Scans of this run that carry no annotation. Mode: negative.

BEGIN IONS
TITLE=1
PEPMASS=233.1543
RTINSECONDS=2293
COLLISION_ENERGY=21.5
233.154 100
201.940 37
200.939 29
138.999 22
159.893 10
157.884 10
188.942 8
112.984 6
158.893 6
158.883 3
100.924 2
135.995 2
124.997 2
END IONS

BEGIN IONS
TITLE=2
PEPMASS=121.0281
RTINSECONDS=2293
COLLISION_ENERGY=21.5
121.028 100
70.721 23
108.843 3
END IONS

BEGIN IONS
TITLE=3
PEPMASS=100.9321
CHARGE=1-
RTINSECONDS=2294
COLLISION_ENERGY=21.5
100.932 100
100.945 75
100.924 56
99.924 38
END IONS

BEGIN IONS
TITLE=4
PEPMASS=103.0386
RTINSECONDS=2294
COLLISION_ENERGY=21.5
57.033 100
59.049 27
103.038 12
56.972 7
END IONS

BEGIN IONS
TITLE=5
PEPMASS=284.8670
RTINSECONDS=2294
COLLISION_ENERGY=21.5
252.877 100
112.984 15
158.890 10
END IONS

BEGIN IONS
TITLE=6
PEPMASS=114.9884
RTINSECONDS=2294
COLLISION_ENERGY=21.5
68.994 100
99.924 88
97.930 13
114.989 10
69.997 5
END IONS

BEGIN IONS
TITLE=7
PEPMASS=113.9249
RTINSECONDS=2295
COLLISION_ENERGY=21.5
68.994 100
69.998 85
113.925 25
59.049 5
END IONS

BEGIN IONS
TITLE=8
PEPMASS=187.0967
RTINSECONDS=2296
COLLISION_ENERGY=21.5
187.097 100
159.893 54
125.096 51
158.892 39
143.897 38
142.897 26
99.924 13
116.927 6
127.890 4
END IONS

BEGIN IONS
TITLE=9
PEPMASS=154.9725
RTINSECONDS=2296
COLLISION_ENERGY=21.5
112.984 100
60.986 30
68.994 16
58.990 14
END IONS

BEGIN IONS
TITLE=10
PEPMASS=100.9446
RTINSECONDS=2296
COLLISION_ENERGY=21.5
100.932 100
100.945 85
100.924 58
99.924 34
END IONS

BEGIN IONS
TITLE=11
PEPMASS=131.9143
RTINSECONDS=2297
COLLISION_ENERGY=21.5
115.919 100
70.941 15
99.925 14
END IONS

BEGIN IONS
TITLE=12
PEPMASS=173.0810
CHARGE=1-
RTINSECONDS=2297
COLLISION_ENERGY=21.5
173.081 100
111.080 67
112.984 36
76.957 16
78.953 10
123.132 9
109.884 8
END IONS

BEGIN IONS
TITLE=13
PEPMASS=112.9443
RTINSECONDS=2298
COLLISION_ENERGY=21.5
68.994 100
END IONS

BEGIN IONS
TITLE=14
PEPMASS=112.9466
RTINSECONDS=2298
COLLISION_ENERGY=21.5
68.994 100
END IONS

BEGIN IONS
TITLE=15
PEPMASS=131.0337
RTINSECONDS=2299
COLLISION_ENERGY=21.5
99.924 100
87.044 66
113.925 61
131.034 26
85.064 21
60.895 19
END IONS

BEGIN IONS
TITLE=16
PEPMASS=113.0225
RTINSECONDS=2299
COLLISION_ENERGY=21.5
68.994 100
END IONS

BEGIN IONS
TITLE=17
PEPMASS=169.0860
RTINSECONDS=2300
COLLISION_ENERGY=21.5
125.096 100
169.086 43
125.059 12
115.132 7
108.885 7
END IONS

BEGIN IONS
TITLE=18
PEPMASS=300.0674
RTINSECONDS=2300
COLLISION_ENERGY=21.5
112.984 100
187.941 31
231.931 29
255.928 27
243.928 11
211.938 9
68.994 6
254.918 5
END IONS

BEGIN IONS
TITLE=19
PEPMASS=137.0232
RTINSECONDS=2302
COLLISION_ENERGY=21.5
137.023 100
93.033 73
93.044 67
108.021 19
112.084 17
69.053 17
70.047 14
91.050 13
END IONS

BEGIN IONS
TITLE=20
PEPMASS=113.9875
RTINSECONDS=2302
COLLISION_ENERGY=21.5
68.994 100
69.998 83
113.987 19
97.930 11
59.049 5
57.033 5
END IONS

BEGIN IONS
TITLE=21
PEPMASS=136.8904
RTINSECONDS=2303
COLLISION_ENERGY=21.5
136.890 100
93.044 22
93.033 22
131.844 4
133.887 3
END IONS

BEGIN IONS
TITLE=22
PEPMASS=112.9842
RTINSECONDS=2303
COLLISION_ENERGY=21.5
68.994 100
112.984 10
END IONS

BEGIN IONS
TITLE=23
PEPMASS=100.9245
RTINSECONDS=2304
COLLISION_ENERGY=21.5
100.925 100
71.024 4
71.029 2
83.930 1
END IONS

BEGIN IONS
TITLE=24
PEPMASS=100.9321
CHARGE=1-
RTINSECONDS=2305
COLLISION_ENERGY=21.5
100.932 100
53.003 1
END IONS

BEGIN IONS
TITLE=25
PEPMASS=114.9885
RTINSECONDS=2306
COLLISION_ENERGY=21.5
99.924 100
97.930 19
68.994 15
71.082 6
71.077 5
END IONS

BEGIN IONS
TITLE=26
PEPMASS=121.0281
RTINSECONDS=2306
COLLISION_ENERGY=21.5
121.028 100
91.983 6
95.053 4
53.008 4
END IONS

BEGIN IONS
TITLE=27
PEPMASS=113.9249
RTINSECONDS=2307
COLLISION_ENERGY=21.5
113.925 100
68.994 22
69.998 20
69.951 11
97.930 10
57.032 1
76.103 1
END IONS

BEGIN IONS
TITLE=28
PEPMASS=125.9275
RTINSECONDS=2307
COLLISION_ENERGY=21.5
125.928 100
70.760 24
97.265 4
63.970 3
68.920 3
END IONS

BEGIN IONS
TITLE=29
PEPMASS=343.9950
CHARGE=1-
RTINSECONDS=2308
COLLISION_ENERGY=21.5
343.995 100
300.007 54
256.015 9
193.925 8
115.920 7
78.031 7
147.857 6
197.939 6
61.885 6
147.160 6
END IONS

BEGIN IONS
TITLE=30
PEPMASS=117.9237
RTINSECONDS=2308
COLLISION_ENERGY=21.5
117.927 100
99.924 40
100.924 8
101.923 2
END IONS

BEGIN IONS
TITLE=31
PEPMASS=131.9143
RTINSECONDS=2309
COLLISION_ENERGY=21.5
115.919 100
99.924 15
100.932 5
END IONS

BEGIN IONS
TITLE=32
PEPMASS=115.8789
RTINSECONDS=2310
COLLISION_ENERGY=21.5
99.924 100
115.881 6
END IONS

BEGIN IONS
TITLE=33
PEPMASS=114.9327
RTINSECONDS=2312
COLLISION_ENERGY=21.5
114.933 100
99.924 32
97.930 9
68.994 2
END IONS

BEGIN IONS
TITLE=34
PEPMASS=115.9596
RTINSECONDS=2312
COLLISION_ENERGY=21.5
99.924 100
70.115 15
115.959 7
END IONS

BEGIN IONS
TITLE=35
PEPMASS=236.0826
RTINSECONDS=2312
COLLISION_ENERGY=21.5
178.040 100
176.024 77
204.939 60
203.940 54
236.082 27
174.009 26
91.930 19
135.994 17
103.919 16
72.051 12
78.081 12
160.885 11
194.035 11
105.915 10
133.978 10
112.966 9
END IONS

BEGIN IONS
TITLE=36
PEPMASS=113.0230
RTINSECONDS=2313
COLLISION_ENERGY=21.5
68.994 100
END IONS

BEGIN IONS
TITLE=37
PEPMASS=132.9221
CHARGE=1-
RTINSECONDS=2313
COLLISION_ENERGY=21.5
115.919 100
132.922 20
100.932 6
END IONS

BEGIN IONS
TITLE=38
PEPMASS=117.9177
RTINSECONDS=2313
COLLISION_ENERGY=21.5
99.924 100
117.918 46
100.924 21
101.923 6
END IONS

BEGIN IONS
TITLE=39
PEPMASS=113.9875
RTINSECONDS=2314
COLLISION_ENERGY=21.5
97.930 100
68.994 79
69.998 77
113.987 10
END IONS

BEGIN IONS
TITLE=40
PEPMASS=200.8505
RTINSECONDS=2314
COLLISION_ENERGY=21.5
99.924 100
END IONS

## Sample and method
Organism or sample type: Solanum lycopersicum
Instrument: Thermo Q Exactive Plus Orbitrap
Material: roots
Strain: Moneymaker
Method: C30 reversed phase, negative mode
Treatment: hypoxia (48 h waterlogging)
Extract: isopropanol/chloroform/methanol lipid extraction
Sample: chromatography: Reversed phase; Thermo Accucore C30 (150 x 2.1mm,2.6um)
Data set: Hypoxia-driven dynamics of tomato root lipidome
